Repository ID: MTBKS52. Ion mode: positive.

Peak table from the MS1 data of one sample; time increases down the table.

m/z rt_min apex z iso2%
612.913 3.93 3.1e1 - -
1885.398 3.93 1.0e1 1 -
515.143 3.94 3.6e1 - -
447.097 3.94 2.7e1 - -
635.121 3.94 2.4e1 - -
145.930 3.94 1.0e1 - -
102.017 3.95 1.3e1 - -
640.279 3.97 3.3e1 - -
158.008 3.97 2.1e1 - -
115.972 3.97 1.1e1 - -
433.997 3.98 1.0e1 - -
727.007 3.99 1.0e1 - -
186.962 4.00 2.8e1 - -
726.024 4.00 2.5e1 - -
435.971 4.01 4.4e1 - -
432.014 4.01 3.3e1 - -
353.054 4.02 5.1e1 - -
209.157 4.03 3.3e1 - -
128.956 4.03 4.0e1 - -
112.017 4.03 1.3e1 - -
652.808 4.04 4.8e1 2 -
280.028 4.05 1.4e1 - -
1184.229 4.06 4.4e1 - -
1746.372 4.06 3.2e1 - -
584.126 4.06 2.0e1 - -
708.063 4.06 2.0e1 - -
567.857 4.07 3.8e1 - -
330.552 4.07 2.7e1 - -
1152.327 4.07 1.9e1 - -
603.114 4.07 1.7e1 - -
437.994 4.08 5.4e1 - -
727.208 4.08 4.3e1 - -
478.569 4.08 2.4e1 - -
925.195 4.08 1.4e1 - -
434.018 4.09 4.9e1 - -
610.270 4.10 3.3e1 - -
100.508 4.10 1.0e1 - -
431.103 4.12 4.7e1 - -
151.044 4.12 3.8e1 - -
322.176 4.12 1.8e1 - -
128.956 4.13 3.7e1 - -
158.006 4.13 2.5e1 - -
145.934 4.14 9.8e0 - -
757.226 4.14 2.1e1 - -
587.139 4.15 5.2e1 - -
618.075 4.15 4.4e1 - -
592.118 4.15 2.6e1 - -
619.077 4.16 4.1e1 - -
1129.321 4.16 2.3e1 - -
603.106 4.16 1.9e1 - -
618.065 4.17 4.9e1 - -
664.074 4.17 3.5e1 - -
111.022 4.17 3.4e1 - -
330.553 4.17 3.2e1 1 -
337.061 4.17 2.4e1 - -
111.019 4.18 2.9e1 - -
551.138 4.18 1.5e1 - -
181.052 4.19 3.7e1 - -
130.012 4.21 1.5e1 - -
757.226 4.23 1.9e1 - -
610.258 4.24 1.5e1 - -
114.974 4.26 1.6e1 - -
651.087 4.29 3.0e1 - -
449.106 4.29 2.4e1 - -
1245.259 4.29 2.2e1 - -
325.047 4.29 2.0e1 - -
945.659 4.29 1.3e1 - -
434.122 4.30 3.4e1 - -
128.954 4.30 4.3e1 - -
338.089 4.33 4.5e1 - -
112.960 4.36 1.1e1 - -
611.160 4.37 2.6e1 - -
741.209 4.37 1.7e1 - -
169.978 4.37 1.5e1 - -
566.159 4.38 3.8e1 - -
756.190 4.39 5.1e1 - -
179.072 4.39 4.9e1 - -
105.036 4.39 2.8e1 - -
1567.316 4.39 1.5e1 - -
111.987 4.39 1.5e1 - -
780.187 4.39 1.3e1 - -
449.117 4.39 1.1e1 - -
609.288 4.39 1.0e1 - -
611.173 4.41 1.8e1 - -
629.176 4.41 3.2e1 - -
464.130 4.41 2.7e1 - -
177.057 4.41 1.5e1 - -
421.064 4.41 1.4e1 - -
373.248 4.41 1.2e1 - -
813.662 4.41 9.1e0 - -
1302.267 4.42 3.5e1 - -
840.132 4.42 3.0e1 - -
1465.286 4.42 2.7e1 - -
623.133 4.42 1.5e1 - -
484.242 4.42 1.3e1 - -
647.164 4.43 3.9e1 - -
791.205 4.43 3.7e1 - -
802.193 4.43 2.1e1 - -
219.105 4.44 2.9e1 - -
158.006 4.44 2.6e1 - -
110.019 4.46 1.9e1 - -
145.934 4.46 1.5e1 - -
209.084 4.47 1.0e1 - -
804.092 4.47 1.1e1 - -
115.971 4.48 1.3e1 - -
579.164 4.49 3.6e1 - -
186.962 4.49 2.9e1 - -
483.247 4.50 4.8e1 - -
536.219 4.50 2.3e1 - -
496.229 4.51 1.5e1 - -
565.152 4.52 3.3e1 1 -
593.150 4.52 2.7e1 - -
169.984 4.52 1.1e1 - -
102.014 4.52 9.2e0 - -
715.133 4.53 5.1e1 - -
577.148 4.53 1.9e1 - -
279.174 4.54 5.4e1 - -
682.146 4.54 3.5e1 - -
309.062 4.55 1.8e1 - -
141.962 4.56 3.3e1 - -
130.011 4.57 1.5e1 - -
114.972 4.58 1.0e1 - -
117.958 4.58 9.4e0 - -
609.190 4.59 2.4e1 - -
788.215 4.60 3.1e1 - -
158.005 4.60 3.1e1 - -
171.995 4.61 1.3e1 - -
461.763 4.61 1.1e1 - -
347.172 4.63 4.6e1 - -
370.247 4.63 2.8e1 - -
369.123 4.63 1.8e1 - -
112.017 4.63 1.8e1 - -
163.135 4.63 1.6e1 - -
117.942 4.63 1.2e1 - -
358.152 4.64 3.4e1 - -
102.018 4.64 1.2e1 - -
139.988 4.64 1.0e1 - -
544.109 4.64 1.0e1 - -
323.133 4.65 5.2e1 - -
341.141 4.65 5.1e1 1 -
521.195 4.65 2.3e1 - -
359.148 4.65 2.0e1 - -
539.239 4.65 1.4e1 - -
312.127 4.66 2.8e1 - -
169.977 4.66 1.1e1 - -
788.222 4.67 3.4e1 - -
331.157 4.69 3.9e1 - -
186.957 4.69 3.3e1 - -
578.156 4.71 1.0e1 - -
169.984 4.73 1.8e1 - -
100.508 4.74 1.1e1 - -
655.195 4.74 2.7e1 - -
745.373 4.74 1.1e1 - -
339.083 4.75 5.1e1 - -
110.020 4.75 1.7e1 - -
114.974 4.75 1.6e1 - -
577.157 4.76 2.5e1 - -
141.962 4.77 2.9e1 - -
479.131 4.77 2.8e1 - -
115.967 4.77 1.2e1 - -
102.013 4.77 1.2e1 - -
801.238 4.78 2.3e1 - -
171.997 4.79 1.1e1 - -
577.166 4.80 2.8e1 - -
111.987 4.81 2.0e1 - -
758.357 4.82 2.4e1 - -
182.973 4.84 2.1e1 - -
854.146 4.85 4.5e1 - -
678.094 4.85 3.5e1 - -
165.056 4.85 2.0e1 - -
209.157 4.85 1.6e1 - -
855.148 4.85 4.4e1 - -
776.215 4.85 2.6e1 - -
815.205 4.85 2.3e1 - -
195.065 4.85 1.0e1 - -
813.180 4.86 2.5e1 - -
823.203 4.86 2.2e1 - -
812.668 4.86 2.2e1 - -
856.168 4.86 1.8e1 - -
833.210 4.86 1.6e1 - -
624.292 4.86 1.6e1 - -
798.177 4.87 2.4e1 - -
799.188 4.87 2.0e1 - -
782.665 4.87 1.5e1 - -
793.197 4.88 3.6e1 - -
1594.344 4.88 2.1e1 1 -
1564.354 4.88 1.4e1 - -
415.069 4.88 1.2e1 - -
413.066 4.89 2.6e1 - -
824.626 4.89 1.3e1 - -
509.132 4.90 3.0e1 - -
112.959 4.90 1.1e1 - -
385.135 4.91 4.2e1 - -
625.183 4.91 1.7e1 - -
677.181 4.91 1.1e1 - -
625.169 4.92 1.5e1 - -
159.969 4.92 1.5e1 - -
158.010 4.94 2.1e1 - -
102.017 4.95 1.6e1 - -
207.069 4.96 3.7e1 - -
